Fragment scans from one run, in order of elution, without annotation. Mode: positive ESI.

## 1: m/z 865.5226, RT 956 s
{585.249, 4}
{586.255, 4}
{587.226, 100}
{588.230, 28}
{865.522, 32}

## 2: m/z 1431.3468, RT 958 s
{158.914, 1}
{158.928, 2}
{159.024, 2}
{159.039, 5}
{159.136, 1}
{159.150, 2}
{1415.322, 1}
{1416.318, 1}
{1417.306, 1}
{1431.346, 100}

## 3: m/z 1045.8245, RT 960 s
{828.551, 1}
{872.532, 1}
{1045.826, 100}

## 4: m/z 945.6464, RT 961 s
{91.944, 1}
{91.949, 1}
{105.064, 1}
{105.072, 5}
{549.250, 12}
{550.252, 3}
{639.354, 4}
{666.343, 2}
{667.349, 16}
{668.355, 4}
{799.553, 2}
{827.546, 30}
{828.550, 11}
{945.645, 100}

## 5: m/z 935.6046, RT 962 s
{103.956, 5}
{104.068, 3}
{549.251, 6}
{583.225, 2}
{584.229, 2}
{613.320, 1}
{629.313, 6}
{656.297, 3}
{657.308, 18}
{658.318, 5}
{799.552, 2}
{827.547, 9}
{828.550, 4}
{935.604, 100}

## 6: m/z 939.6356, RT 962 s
{560.241, 5}
{591.261, 14}
{592.263, 3}
{601.313, 3}
{659.253, 4}
{660.250, 5}
{660.330, 8}
{661.342, 100}
{662.345, 30}
{838.533, 3}
{869.546, 2}
{939.639, 74}

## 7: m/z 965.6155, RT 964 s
{91.950, 2}
{165.091, 4}
{299.062, 3}
{355.071, 2}
{549.249, 8}
{550.254, 2}
{659.322, 6}
{686.311, 3}
{687.318, 19}
{688.322, 5}
{827.546, 37}
{828.549, 16}
{857.553, 2}
{965.614, 100}

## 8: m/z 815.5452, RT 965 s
{519.239, 22}
{520.242, 8}
{535.269, 6}
{536.241, 12}
{537.249, 100}
{538.252, 26}
{815.557, 16}

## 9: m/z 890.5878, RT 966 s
{538.257, 13}
{539.264, 74}
{540.270, 34}
{549.250, 11}
{565.240, 13}
{579.259, 27}
{593.239, 32}
{594.243, 20}
{610.277, 15}
{611.249, 100}
{612.253, 61}
{817.556, 11}
{818.565, 12}
{871.532, 11}

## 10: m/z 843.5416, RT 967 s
{503.244, 30}
{504.246, 9}
{521.256, 4}
{565.244, 100}
{566.248, 31}
{843.541, 8}

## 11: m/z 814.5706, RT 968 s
{519.239, 23}
{535.269, 8}
{536.240, 13}
{537.250, 100}
{814.569, 10}

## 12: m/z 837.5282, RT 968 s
{515.243, 3}
{559.231, 100}
{560.234, 29}
{837.528, 23}

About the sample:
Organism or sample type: Desmonostoc muscorum
MS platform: Q Exactive Focus
Preparation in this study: SPE fractionation with n-hexane, ethyl acetate and methanol; analysed on a Q Exactive Focus.
Study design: Solid-phase extraction fractions of increasing polarity (n-hexane, ethyl acetate, methanol) from the cyanobacterium Desmonostoc muscorum LEGE 12446 were analysed by LC-MS/MS for natural products.
Strain: LEGE 12446
Method: Q Exactive Focus
Material: cyanobacterial biomass extract
Study: Desmonostoc muscorum LEGE 12446
Tags: Cyanobacteria, Natural Products
